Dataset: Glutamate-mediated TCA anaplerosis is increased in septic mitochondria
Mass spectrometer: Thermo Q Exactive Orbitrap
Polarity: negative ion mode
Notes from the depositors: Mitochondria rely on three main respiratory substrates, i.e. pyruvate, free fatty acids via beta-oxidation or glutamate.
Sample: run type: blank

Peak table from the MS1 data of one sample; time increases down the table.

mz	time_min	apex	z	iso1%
352.250	29.73	2.3e5	-	-
417.277	29.73	2.1e5	1	37
569.511	29.75	3.0e5	-	-
271.229	29.76	2.4e6	1	17
359.256	29.76	9.1e5	1	20
299.235	29.76	4.2e5	1	23
461.389	29.76	3.7e5	-	-
335.212	29.76	2.3e5	-	-
319.229	29.76	2.3e5	-	-
406.298	29.76	1.4e5	-	-
353.232	29.77	1.5e5	-	-
243.197	29.78	7.7e5	1	17
489.429	29.78	1.8e5	-	-
429.371	29.79	2.4e5	-	-
221.155	29.80	2.5e6	1	14
414.303	29.80	5.6e5	1	29
393.295	29.80	2.2e5	-	-
568.508	29.81	7.6e5	-	-
389.282	29.81	2.5e5	-	-
236.166	29.81	1.3e5	-	-
485.434	29.82	2.4e6	-	-
349.166	29.83	4.5e5	1	19
346.261	29.84	4.3e5	1	23
197.155	29.84	2.8e5	-	-
509.490	29.84	2.2e5	-	-
508.414	29.84	1.9e5	-	-
213.075	29.84	1.4e5	-	-
505.394	29.84	1.2e5	-	-
365.282	29.85	2.4e5	1	31
311.224	29.85	2.3e5	-	-
415.318	29.86	2.7e5	-	-
473.397	29.86	1.3e5	-	-
425.303	29.87	1.3e6	1	22
401.259	29.87	3.0e5	-	-
184.171	29.88	2.1e5	-	-
857.515	29.88	1.2e5	-	-
287.224	29.90	6.5e5	1	23
293.213	29.90	5.0e5	1	23
279.146	29.90	3.2e5	-	-
299.187	29.90	1.5e5	-	-
358.240	29.90	1.2e5	-	-
279.164	29.91	6.6e5	1	14
376.262	29.91	2.9e5	1	23
323.235	29.91	2.8e5	-	-
313.177	29.91	2.1e5	-	-
359.292	29.91	1.3e5	-	-
241.229	29.91	1.2e5	-	-
355.297	29.94	2.6e5	-	-
373.046	29.94	1.5e5	-	-
281.224	29.94	1.2e5	-	-
278.225	29.95	4.1e5	1	17
257.155	29.95	2.2e5	-	-
268.229	29.96	5.0e5	1	18
328.250	29.96	4.8e5	1	30
297.244	29.96	1.9e5	-	-
417.323	29.96	1.7e5	-	-
428.209	29.97	2.3e5	-	-
232.171	29.98	3.7e5	-	-
393.296	29.98	2.7e5	-	-
234.114	29.98	1.7e5	-	-
705.553	29.98	1.7e5	-	-
199.171	29.98	2.5e6	1	13
213.075	29.98	1.5e5	-	-
384.277	29.98	1.3e5	-	-
156.140	29.99	2.3e5	-	-
447.324	29.99	2.0e5	-	-
281.174	30.00	1.6e5	-	-
323.169	30.01	1.0e6	1	23
393.350	30.01	3.1e5	1	31
613.516	30.01	1.6e5	-	-
821.662	30.02	2.3e5	-	-
275.169	30.02	1.7e5	-	-
396.147	30.02	1.4e5	-	-
312.777	30.02	1.4e5	-	-
258.208	30.02	1.2e5	-	-
280.160	30.03	9.3e5	-	-
846.637	30.03	4.9e5	1	53
385.308	30.03	4.0e5	1	26
325.287	30.03	3.4e5	-	-
285.208	30.03	1.5e5	-	-
77.794	30.04	3.2e5	-	-
312.774	30.04	1.6e5	-	-
309.576	30.04	1.6e5	-	-
748.524	30.04	1.4e5	-	-
548.356	30.04	1.4e5	-	-
737.586	30.04	1.3e5	-	-
393.173	30.05	2.1e6	1	22
183.012	30.05	8.5e5	1	11
643.444	30.05	6.6e5	1	42
367.245	30.05	5.8e5	1	24
820.658	30.05	4.3e5	-	-
475.176	30.05	2.3e5	-	-
623.346	30.05	2.0e5	-	-
575.375	30.05	1.7e5	-	-
203.129	30.06	1.1e6	1	14
347.245	30.06	5.9e5	1	21
143.108	30.06	4.7e5	-	-
277.185	30.06	3.5e5	-	-
323.201	30.06	2.8e5	-	-
883.530	30.06	1.7e5	1	70
403.250	30.06	1.7e5	-	-
657.460	30.06	1.5e5	-	-
163.004	30.06	1.3e5	-	-
417.335	30.06	1.2e5	-	-
379.157	30.06	1.2e5	-	-
399.360	30.07	1.9e5	-	-
519.382	30.07	1.7e5	-	-
543.465	30.07	1.6e5	-	-
213.075	30.07	1.4e5	-	-
240.161	30.08	1.3e5	-	-
419.321	30.09	2.4e5	-	-
198.150	30.09	1.8e5	-	-
469.439	30.10	4.0e5	-	-
255.197	30.11	1.6e5	-	-
418.319	30.11	1.3e5	-	-
391.310	30.12	4.9e5	1	25
353.282	30.12	1.8e5	-	-
269.213	30.13	2.0e6	1	15
443.387	30.13	2.8e5	-	-
531.476	30.14	1.9e5	-	-
470.442	30.14	1.6e5	-	-
748.524	30.14	1.5e5	-	-
256.193	30.14	1.2e5	-	-
535.469	30.15	1.6e5	-	-
329.282	30.15	1.4e5	-	-
115.921	30.16	1.6e6	-	-
271.229	30.16	1.0e6	-	-
346.287	30.16	3.8e5	-	-
371.293	30.16	3.7e5	1	27
362.246	30.16	2.7e5	-	-
86.061	30.16	1.5e5	-	-
397.228	30.17	2.9e6	1	18
283.229	30.17	5.1e5	1	19
393.296	30.17	2.7e5	-	-
184.135	30.17	2.4e5	-	-
393.308	30.17	1.5e5	-	-
483.382	30.17	1.3e5	-	-
130.956	30.17	1.2e5	-	-
269.207	30.18	1.9e6	1	17
369.277	30.18	7.2e5	1	24
415.324	30.18	2.0e5	-	-
487.405	30.18	1.6e5	-	-
254.250	30.18	1.2e5	-	-
498.429	30.18	1.2e5	-	-
455.387	30.19	5.1e5	-	-
596.493	30.19	1.5e5	-	-
395.366	30.20	7.0e5	1	24
402.278	30.20	3.5e5	1	29
527.464	30.21	1.3e5	-	-
322.240	30.22	1.8e5	-	-
250.182	30.23	4.8e5	1	17
361.272	30.23	1.7e5	-	-
382.261	30.23	1.3e5	-	-
313.239	30.24	8.3e5	1	19
393.296	30.24	2.8e5	-	-
441.254	30.25	1.0e6	1	21
429.371	30.25	2.1e5	-	-
558.450	30.25	2.9e5	-	-
456.390	30.25	1.5e5	-	-
526.461	30.26	4.4e5	-	-
481.403	30.26	2.1e5	-	-
511.450	30.27	7.0e5	-	-
365.282	30.27	1.8e5	-	-
471.382	30.27	1.7e5	-	-
447.345	30.27	1.3e5	-	-
407.312	30.27	1.3e5	-	-
594.487	30.28	2.1e6	-	-
337.287	30.28	7.5e5	1	17
534.466	30.28	3.9e5	-	-
389.078	30.28	2.9e5	-	-
465.335	30.28	2.5e5	-	-
291.201	30.28	2.5e5	-	-
306.245	30.28	1.3e5	-	-
451.428	30.28	1.2e5	-	-
415.355	30.30	3.1e6	1	25
399.324	30.30	3.7e5	1	21
421.228	30.31	6.5e5	1	21
281.107	30.31	2.6e5	-	-
263.166	30.31	1.6e5	-	-
213.075	30.31	1.4e5	-	-
485.281	30.32	4.8e5	1	22
341.128	30.32	3.4e5	-	-
98.061	30.32	1.3e5	-	-
271.229	30.33	1.0e6	1	20
393.296	30.33	2.6e5	-	-
356.281	30.33	1.5e5	-	-
595.490	30.34	7.6e5	-	-
315.255	30.34	2.7e5	-	-
359.256	30.34	2.1e5	-	-
493.403	30.34	2.0e5	-	-
457.377	30.35	3.6e5	-	-
512.453	30.35	2.2e5	-	-
322.276	30.35	1.6e5	-	-
382.297	30.35	1.3e5	-	-
211.171	30.35	1.2e5	-	-
351.216	30.35	1.2e5	-	-
338.271	30.36	5.4e5	-	-
257.213	30.36	5.2e5	-	-
397.356	30.36	3.4e5	-	-
745.649	30.36	2.8e5	1	54
263.214	30.36	2.4e5	-	-
569.233	30.36	1.8e5	-	-
495.380	30.36	1.4e5	-	-
318.245	30.36	1.2e5	-	-
269.213	30.37	3.0e6	1	16
413.376	30.37	2.3e6	1	26
130.944	30.37	4.2e5	-	-
346.287	30.37	3.9e5	-	-
246.151	30.37	2.9e5	-	-
529.307	30.37	2.5e5	-	-
433.332	30.37	2.2e5	-	-
428.351	30.38	3.2e5	1	24
373.046	30.39	1.9e5	-	-
283.240	30.39	1.3e5	-	-
339.274	30.39	1.3e5	-	-
295.229	30.40	1.4e6	-	-
312.219	30.40	4.2e5	-	-
370.345	30.41	7.6e5	1	21
425.376	30.41	4.7e5	1	24
496.413	30.41	3.6e5	-	-
610.481	30.41	1.6e5	-	-
213.075	30.41	1.5e5	-	-
584.539	30.41	1.4e5	-	-
543.458	30.41	1.2e5	-	-
430.366	30.42	7.3e5	1	26
337.185	30.42	5.8e5	-	-
393.295	30.43	2.8e5	-	-
359.292	30.43	1.5e5	-	-
510.393	30.43	1.3e5	-	-
205.160	30.44	2.4e6	-	-
363.177	30.44	1.2e5	-	-
281.174	30.45	9.8e5	1	14
531.447	30.45	2.6e5	1	42
338.188	30.45	1.4e5	-	-
455.423	30.46	6.1e5	1	33
473.397	30.46	5.4e5	1	33
391.273	30.46	4.9e5	1	21
338.211	30.46	3.1e5	-	-
429.335	30.46	3.0e5	1	29
502.413	30.46	2.6e5	-	-
887.551	30.46	2.4e5	-	-
441.314	30.46	2.2e5	-	-
335.246	30.46	1.2e5	-	-
509.434	30.47	2.6e5	-	-
255.209	30.47	1.5e5	-	-
234.151	30.47	1.4e5	-	-
393.296	30.48	3.0e5	-	-
213.074	30.48	1.8e5	-	-
449.413	30.48	1.5e5	-	-
394.290	30.48	1.4e5	-	-
100.077	30.48	1.3e5	-	-
321.231	30.48	1.3e5	-	-
549.465	30.49	9.1e5	-	-
95.952	30.49	5.9e5	-	-
570.442	30.49	3.0e5	1	34
167.038	30.49	1.6e5	-	-
437.109	30.49	1.4e5	-	-
454.269	30.49	1.4e5	-	-
394.264	30.49	1.3e5	-	-
165.041	30.50	1.7e6	-	-
149.010	30.50	7.1e5	-	-
296.232	30.50	3.3e5	-	-
166.041	30.50	1.9e5	-	-
240.234	30.50	1.7e5	-	-
299.224	30.50	1.5e5	-	-
597.461	30.50	1.4e5	-	-
596.575	30.50	1.3e5	-	-
297.244	30.51	1.8e6	1	20
886.549	30.51	7.5e5	-	-
657.459	30.51	6.3e5	1	49
815.631	30.51	4.7e5	-	-
860.652	30.51	3.7e5	1	65
321.221	30.51	2.7e5	-	-
525.421	30.51	2.5e5	-	-
81.298	30.51	2.2e5	-	-
862.549	30.51	1.8e5	-	-
751.602	30.51	1.5e5	1	56
671.475	30.51	1.3e5	-	-
673.358	30.51	1.2e5	-	-
771.544	30.51	1.2e5	1	70
407.189	30.52	1.3e6	1	21
346.251	30.52	9.7e5	1	21
213.187	30.52	8.5e5	-	-
183.012	30.52	5.0e5	-	-
371.293	30.52	3.5e5	1	29
409.345	30.52	2.5e5	-	-
651.376	30.52	2.4e5	-	-
323.483	30.52	1.3e5	-	-
265.182	30.53	3.1e5	-	-
293.213	30.53	1.6e5	-	-
323.200	30.53	3.6e5	-	-
449.353	30.53	2.6e5	-	-
816.635	30.53	2.3e5	-	-
589.390	30.53	1.5e5	-	-
341.318	30.53	1.3e5	-	-
326.900	30.53	1.2e5	-	-
325.175	30.54	1.0e6	-	-
397.356	30.54	4.8e5	1	27
338.271	30.54	4.7e5	1	24
550.469	30.54	3.5e5	-	-
213.075	30.54	1.8e5	-	-
328.192	30.54	1.6e5	-	-
214.190	30.54	1.3e5	-	-
325.177	30.55	1.2e6	-	-
339.328	30.55	4.7e5	-	-
861.546	30.55	3.1e5	-	-
205.156	30.55	3.0e5	-	-
291.201	30.55	2.8e5	-	-
457.377	30.55	2.4e5	-	-
433.332	30.55	2.0e5	-	-
343.286	30.55	1.8e5	-	-
325.201	30.55	1.7e5	-	-
214.082	30.55	1.3e5	-	-
428.314	30.55	1.3e5	-	-
351.266	30.55	1.2e5	-	-
271.229	30.56	1.9e6	1	16
509.470	30.56	5.7e5	-	-
748.524	30.56	1.8e5	-	-
407.312	30.56	1.5e5	-	-
416.303	30.56	1.4e5	-	-
412.364	30.56	1.2e5	-	-
546.478	30.56	1.2e5	-	-
745.648	30.57	3.2e5	1	44
541.399	30.57	1.9e5	-	-
859.732	30.57	1.5e5	-	-
759.664	30.57	1.4e5	-	-
538.424	30.58	4.2e5	1	30
718.314	30.58	2.9e5	-	-
285.244	30.58	1.5e5	-	-
340.331	30.58	1.4e5	-	-
885.545	30.59	1.3e6	-	-
478.403	30.59	3.4e5	1	33
281.241	30.59	3.4e5	-	-
364.256	30.59	3.4e5	-	-
514.380	30.59	2.5e5	1	34
510.474	30.59	2.3e5	-	-
471.382	30.59	1.6e5	-	-
353.175	30.60	1.4e6	1	20
495.380	30.60	1.2e5	-	-
281.258	30.61	2.4e5	-	-
281.163	30.61	1.3e5	-	-
486.393	30.62	1.2e5	-	-
411.360	30.63	5.2e5	-	-
566.481	30.63	1.9e5	-	-
445.256	30.63	1.8e5	-	-
344.245	30.64	2.1e6	1	22
284.224	30.64	1.7e6	1	17
363.253	30.64	1.5e6	-	-
338.315	30.64	6.4e5	1	13
443.387	30.64	2.4e5	1	31
196.171	30.64	2.1e5	-	-
301.239	30.64	1.4e5	-	-
272.224	30.66	1.4e6	1	18
417.335	30.66	1.1e6	1	25
613.524	30.66	9.8e5	1	44
168.176	30.66	3.9e5	-	-
354.227	30.66	3.0e5	-	-
604.499	30.66	1.6e5	-	-
213.075	30.66	1.5e5	-	-
299.271	30.67	4.6e5	1	18
380.366	30.67	4.2e5	-	-
429.335	30.67	3.4e5	-	-
627.540	30.67	3.1e5	-	-
571.527	30.67	2.1e5	-	-
487.413	30.68	1.6e5	-	-
346.287	30.69	4.1e5	-	-
593.419	30.69	1.5e5	-	-
727.609	30.70	1.7e5	-	-
570.523	30.71	6.2e5	-	-
344.281	30.71	2.5e5	-	-
385.308	30.71	1.4e5	-	-
337.312	30.72	2.5e6	-	-
748.525	30.72	1.6e5	-	-
569.480	30.73	6.2e5	1	38
203.129	30.74	1.2e6	1	11
347.245	30.74	9.4e5	1	19
323.200	30.74	9.2e5	1	18
143.108	30.74	4.7e5	-	-
429.371	30.74	1.2e5	-	-
291.197	30.76	3.1e5	-	-
213.075	30.76	1.4e5	-	-
543.465	30.76	1.4e5	-	-
325.250	30.78	1.3e5	-	-
602.492	30.78	1.3e5	-	-
391.276	30.78	1.2e5	-	-
346.287	30.79	4.0e5	-	-
337.287	30.79	2.5e5	-	-
397.308	30.79	2.3e5	-	-
305.216	30.79	1.2e5	-	-
601.489	30.79	1.5e5	-	-
550.460	30.80	2.4e5	1	40
455.387	30.80	1.6e5	-	-
494.434	30.80	1.5e5	-	-
351.216	30.80	1.4e5	-	-
327.255	30.81	5.5e5	1	20
512.445	30.81	1.9e5	-	-
653.302	30.81	1.3e5	-	-
457.402	30.82	1.1e6	1	30
353.216	30.82	4.0e5	-	-
297.244	30.83	2.7e6	1	18
